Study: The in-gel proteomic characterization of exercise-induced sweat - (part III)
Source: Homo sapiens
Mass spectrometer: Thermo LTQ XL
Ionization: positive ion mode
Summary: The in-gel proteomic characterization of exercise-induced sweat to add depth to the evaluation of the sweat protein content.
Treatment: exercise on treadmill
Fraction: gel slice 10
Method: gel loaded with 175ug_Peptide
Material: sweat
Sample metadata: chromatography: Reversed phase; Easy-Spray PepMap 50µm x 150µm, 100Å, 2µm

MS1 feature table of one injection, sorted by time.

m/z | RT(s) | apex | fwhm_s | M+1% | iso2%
1000.029 | 2786 | 2.5e4 | 94 | - | -
1069.072 | 2786 | 1.7e4 | 84 | - | -
1114.384 | 2786 | 1.6e4 | 84 | - | -
1290.965 | 2786 | 1.3e4 | 84 | - | -
711.843 | 2786 | 1.2e4 | 151 | - | -
752.503 | 2786 | 1.2e4 | 169 | - | -
1119.181 | 2805 | 1.9e4 | 151 | - | -
1397.471 | 2814 | 1.6e4 | 152 | - | -
1126.832 | 2814 | 1.0e4 | 66 | - | -
1205.623 | 2824 | 1.3e4 | 113 | - | -
1387.472 | 2824 | 1.1e4 | 76 | - | -
1140.095 | 2833 | 3.0e4 | 48 | - | -
1242.621 | 2833 | 2.5e4 | 57 | - | -
1268.659 | 2833 | 1.6e4 | 66 | - | -
1268.909 | 2833 | 1.6e4 | 66 | - | -
1391.227 | 2842 | 1.1e5 | 151 | - | -
1391.977 | 2842 | 4.3e4 | 48 | - | -
1117.581 | 2842 | 1.8e4 | 104 | - | -
1396.223 | 2842 | 1.8e4 | 57 | 62 | -
1117.377 | 2842 | 1.6e4 | 124 | - | -
1117.182 | 2842 | 1.6e4 | 57 | - | -
1395.973 | 2842 | 1.2e4 | 133 | 136 | -
1395.228 | 2842 | 1.2e4 | 104 | - | -
1103.976 | 2842 | 1.2e4 | 95 | - | -
1064.560 | 2842 | 1.1e4 | 114 | - | -
1134.086 | 2842 | 9.9e3 | 76 | - | -
383.266 | 2852 | 1.2e4 | 76 | - | -
359.171 | 2852 | 1.1e4 | 105 | - | -
401.240 | 2871 | 5.0e4 | 38 | - | -
1208.634 | 2871 | 3.7e4 | 28 | - | -
1250.654 | 2871 | 3.1e4 | 38 | - | -
1208.383 | 2871 | 3.0e4 | 28 | 92 | -
1201.121 | 2871 | 2.6e4 | 38 | 100 | -
1243.396 | 2871 | 1.9e4 | 85 | 90 | -
1179.865 | 2871 | 1.5e4 | 38 | - | -
1269.161 | 2871 | 1.5e4 | 66 | - | -
930.319 | 2871 | 1.2e4 | 123 | - | -
1212.629 | 2871 | 1.1e4 | 66 | - | -
1251.153 | 2871 | 1.0e4 | 86 | - | -
969.582 | 2871 | 9.8e3 | 96 | - | -
1015.529 | 2871 | 9.8e3 | 94 | - | -
1337.724 | 2880 | 1.0e4 | 114 | - | -
1124.586 | 2890 | 1.3e4 | 207 | - | -
1096.081 | 2890 | 1.1e4 | 85 | - | -
1073.217 | 2890 | 1.1e4 | 29 | - | -
959.169 | 2899 | 1.1e4 | 57 | - | -
1202.121 | 2909 | 1.0e4 | 105 | - | -
1392.229 | 2909 | 1.0e4 | 76 | - | -
869.471 | 2986 | 1.6e4 | 28 | - | -
377.119 | 2986 | 1.1e4 | 57 | - | -
1116.182 | 3082 | 1.1e4 | 27 | - | -
1113.184 | 3103 | 2.2e4 | 25 | - | -
1112.583 | 3103 | 1.7e4 | 13 | - | -
816.509 | 3111 | 1.7e4 | 13 | 48 | -
351.176 | 3138 | 1.2e4 | 76 | - | -
1113.183 | 3173 | 1.3e4 | 18 | - | -
1112.784 | 3178 | 1.0e4 | 23 | - | -
427.246 | 3198 | 3.8e4 | 18 | 27 | -
405.264 | 3198 | 1.3e4 | 18 | 18 | -
387.253 | 3198 | 1.2e4 | 19 | 32 | -
351.232 | 3199 | 1.7e4 | 16 | 16 | -
369.243 | 3199 | 1.7e4 | 18 | 28 | -
1113.184 | 3255 | 1.2e4 | 9 | - | -
393.298 | 3344 | 1.0e4 | 90 | - | -
609.388 | 3345 | 9.0e4 | 12 | 28 | 4
455.226 | 3372 | 2.1e4 | 13 | - | -
427.246 | 3385 | 3.8e4 | 35 | 19 | -
369.243 | 3385 | 3.0e4 | 26 | 23 | -
422.290 | 3385 | 2.9e4 | 42 | 19 | -
351.232 | 3385 | 1.5e4 | 25 | - | -
387.253 | 3385 | 1.4e4 | 25 | - | -
1113.184 | 3399 | 1.0e4 | 56 | - | -
353.248 | 3412 | 3.7e5 | 28 | 26 | -
429.261 | 3412 | 3.7e5 | 37 | 23 | 3
424.306 | 3412 | 2.4e5 | 28 | 21 | -
371.258 | 3412 | 1.6e5 | 28 | 24 | -
389.269 | 3412 | 1.5e5 | 28 | 22 | -
487.220 | 3412 | 3.6e4 | 37 | 23 | 25
445.226 | 3412 | 3.0e4 | 37 | - | -
463.237 | 3412 | 2.2e4 | 37 | - | -
514.239 | 3412 | 1.8e4 | 41 | - | -
569.214 | 3412 | 1.3e4 | 37 | - | -
415.223 | 3412 | 1.2e4 | 23 | - | -
503.185 | 3412 | 1.1e4 | 37 | - | -
493.200 | 3412 | 1.1e4 | 23 | - | -
687.183 | 3412 | 1.1e4 | 32 | - | -
581.201 | 3412 | 1.0e4 | 36 | - | -
455.225 | 3421 | 3.3e4 | 32 | - | -
435.235 | 3421 | 2.3e4 | 32 | - | -
407.279 | 3427 | 7.4e4 | 24 | 20 | -
451.243 | 3427 | 2.0e4 | 37 | 22 | -
373.244 | 3459 | 1.7e4 | 12 | - | -
351.262 | 3461 | 2.7e4 | 26 | - | -
1325.174 | 3480 | 6.1e5 | 32 | - | -
504.318 | 3480 | 1.4e5 | 32 | - | -
833.477 | 3480 | 1.3e5 | 32 | - | -
455.225 | 3480 | 1.9e4 | 36 | - | -
353.230 | 3480 | 1.3e4 | 34 | - | -
555.241 | 3489 | 1.6e4 | 32 | - | -
450.270 | 3489 | 1.2e4 | 27 | - | -
351.215 | 3489 | 9.8e3 | 35 | - | -
422.290 | 3498 | 1.8e5 | 43 | - | -
387.253 | 3498 | 1.1e5 | 26 | - | -
369.243 | 3498 | 6.4e4 | 43 | 18 | -
351.232 | 3498 | 6.2e4 | 26 | - | -
427.246 | 3498 | 3.6e4 | 35 | - | -
355.264 | 3507 | 5.2e6 | 25 | - | -
373.274 | 3507 | 3.1e6 | 25 | - | -
415.233 | 3507 | 2.1e4 | 34 | - | -
832.309 | 3507 | 1.1e4 | 34 | 45 | -
393.298 | 3515 | 2.7e4 | 71 | - | -
401.217 | 3515 | 2.1e4 | 25 | - | -
933.576 | 3551 | 1.2e4 | 59 | - | -
928.621 | 3551 | 1.1e4 | 59 | - | -
581.366 | 3561 | 4.4e4 | 39 | - | -
537.339 | 3561 | 2.8e4 | 39 | - | -
757.471 | 3561 | 1.4e4 | 49 | - | -
625.392 | 3571 | 5.1e4 | 39 | 33 | -
669.418 | 3571 | 4.6e4 | 39 | 36 | -
713.444 | 3571 | 2.5e4 | 49 | - | -
419.316 | 3581 | 9.7e3 | 68 | 29 | -
441.298 | 3600 | 1.9e4 | 64 | 26 | 3
352.340 | 3610 | 1.0e4 | 58 | 21 | -
381.280 | 3653 | 2.5e4 | 42 | 21 | -
1394.728 | 3669 | 1.6e4 | 36 | 29 | 16
1395.227 | 3669 | 1.3e4 | 51 | - | -
1112.984 | 3669 | 9.8e3 | 51 | - | -
1116.183 | 3679 | 2.0e4 | 49 | - | -
1115.983 | 3679 | 1.8e4 | 52 | 20 | -
1116.383 | 3679 | 1.6e4 | 49 | - | -
1115.782 | 3679 | 1.3e4 | 45 | 63 | -
1116.584 | 3679 | 1.2e4 | 45 | - | -
1119.382 | 3679 | 1.1e4 | 54 | - | -
393.298 | 3689 | 2.1e4 | 55 | 20 | -
779.369 | 3689 | 1.4e4 | 61 | 38 | -
878.438 | 3699 | 1.9e4 | 61 | 43 | 11
